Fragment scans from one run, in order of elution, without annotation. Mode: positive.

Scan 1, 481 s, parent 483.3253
80.0552 92
117.0935 73
200.1683 62
311.2985 124
407.3464 53
480.5105 103
480.5543 77
481.2174 53
481.3564 165
483.3265 999

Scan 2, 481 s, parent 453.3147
98.9786 60
156.9335 44
172.1243 42
202.9755 48
311.1882 37
345.0543 46
395.3106 48
404.2560 49
437.2096 39
453.3210 999

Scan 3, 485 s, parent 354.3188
75.0247 133
77.0045 190
96.0164 144
101.0301 87
111.1159 100
117.0714 130
313.2870 114
331.3015 999
332.3005 108
338.3270 79

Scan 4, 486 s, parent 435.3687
98.9814 999
99.0046 64
99.1177 97
116.9908 51
164.9788 64
182.1479 112
212.9788 51
267.1678 142
281.0847 46
433.3014 147

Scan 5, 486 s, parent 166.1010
124.0853 999
138.1030 79
149.0892 82

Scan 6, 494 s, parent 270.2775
79.0524 34
83.0684 30
84.0783 78
85.1042 56
111.1159 27
112.1086 21
130.0632 20
133.0709 33
252.8951 24
270.2766 999

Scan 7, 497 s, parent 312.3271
85.0611 56
114.0640 54
143.0712 52
155.1787 54
169.1342 54
245.1825 72
255.0672 45
312.3231 999

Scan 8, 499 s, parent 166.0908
82.0673 73
83.0580 94
122.0739 57
124.0855 730
125.0676 190
142.9693 70
150.0658 146
150.0979 68
152.9598 65
166.0938 999

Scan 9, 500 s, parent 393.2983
99.1146 32
149.0243 106
157.0966 47
227.1959 35
249.1076 35
281.1737 33
298.2279 44
307.2573 40
333.0005 44
393.2944 999

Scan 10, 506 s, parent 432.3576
98.9832 999
164.0860 123
167.0702 139
191.1051 120
192.1066 164
193.0807 112
219.2036 104
229.0020 120
247.0123 139
432.3588 221

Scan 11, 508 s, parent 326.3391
184.9560 29
189.1210 38
213.1660 30
223.1716 33
243.2032 22
284.2918 344
285.2944 130
286.3098 41
293.0726 22
326.3406 999

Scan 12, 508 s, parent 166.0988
83.0590 64
84.0417 81
96.0692 75
124.0857 991
125.0681 115
137.1048 83
150.0637 70
151.0042 72
166.0958 999

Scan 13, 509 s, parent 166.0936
83.0577 41
84.0406 96
107.0608 54
124.0844 621
124.1193 53
125.0670 84
125.0828 60
149.0192 26
166.0955 999

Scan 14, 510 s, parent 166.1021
83.0584 108
84.0395 115
107.0577 97
124.0510 119
124.0863 999
125.0683 264
148.0817 230

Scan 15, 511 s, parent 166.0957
84.0421 41
111.0864 57
122.0891 35
124.0837 573
125.0657 57
142.9677 55
149.0696 47
166.0963 999

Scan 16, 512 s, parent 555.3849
101.0999 40
131.0819 35
168.0344 53
203.1792 36
283.2624 39
311.2875 70
371.2264 33
536.4661 36
553.3448 37
555.3885 999

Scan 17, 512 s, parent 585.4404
204.1561 324
227.2019 999
228.1993 315
256.2339 342
283.2615 305
305.2175 315
345.3562 509
558.0087 444
582.3986 342
582.4505 389

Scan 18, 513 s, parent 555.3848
117.0884 77
124.0869 64
137.1045 67
155.1078 73
162.1308 69
215.1528 82
227.1364 60
317.3224 86
553.3936 60
555.3871 999

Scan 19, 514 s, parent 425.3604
87.0440 51
265.0321 43
297.8821 41
311.2929 41
339.3297 44
364.2216 41
406.3816 60
411.3567 51
423.3011 188
425.3562 999

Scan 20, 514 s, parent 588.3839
81.0294 164
99.0784 106
115.1124 361
117.0879 245
175.1302 189
227.2011 318
233.1720 112
311.2936 131
586.4084 181
588.3861 999

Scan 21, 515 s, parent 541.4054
215.1464 115
237.2284 96
284.2791 115
300.2912 135
301.3318 109
356.0681 93
538.3867 115
538.5092 128
538.5591 102
541.4099 999

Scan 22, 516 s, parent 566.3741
143.9553 80
146.0920 70
178.0590 60
199.1302 146
227.1987 338
282.2731 218
310.3083 104
311.3026 70
323.2030 88
566.3740 999

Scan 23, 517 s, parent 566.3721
98.9823 53
225.1899 48
227.2008 131
229.2020 50
255.2291 58
282.2742 136
283.2929 64
299.3044 77
310.3093 248
566.3759 999

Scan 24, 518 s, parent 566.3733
255.2277 112
282.2750 492
283.2797 193
300.2856 156
310.3119 277
311.2917 109
563.3902 137
563.8940 209
564.5518 196
566.3701 999

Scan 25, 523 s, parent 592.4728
171.1340 540
227.1976 903
255.2303 515
256.2276 252
309.3227 343
310.3119 999
311.2900 343
327.3475 313
589.3940 313
592.4756 656

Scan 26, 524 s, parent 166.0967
84.0429 37
124.0841 357
125.0703 80
126.0871 43
148.0832 48
166.0947 999

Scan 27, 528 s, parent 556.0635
115.0735 76
117.0904 106
176.1331 81
186.1243 239
215.1399 92
273.1814 130
291.2136 84
553.4069 999
554.3612 87
554.4131 411

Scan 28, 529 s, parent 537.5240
117.0935 87
142.0240 142
281.2960 156
282.2805 999
283.2784 164
299.3079 87
300.3089 93
371.0961 123
535.4265 117
535.4648 87

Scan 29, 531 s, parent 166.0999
76.0342 68
83.0581 115
84.0443 49
89.0264 94
107.0632 94
118.0636 71
122.0955 71
124.0856 999
148.0755 66
149.0763 71

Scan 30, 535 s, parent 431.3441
98.9829 999
151.0713 87
165.0567 71
167.0690 403
168.0710 82
215.1373 76
291.2050 78
429.2815 78
429.3697 118
431.3504 979

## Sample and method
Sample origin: Homo sapiens
Instrument: maXis impact HD
Study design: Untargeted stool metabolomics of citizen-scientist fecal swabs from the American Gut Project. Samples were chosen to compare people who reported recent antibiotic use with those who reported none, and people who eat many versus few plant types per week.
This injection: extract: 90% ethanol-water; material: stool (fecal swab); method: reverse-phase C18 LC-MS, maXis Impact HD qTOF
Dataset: American Gut Phase 1 - Metabolomics
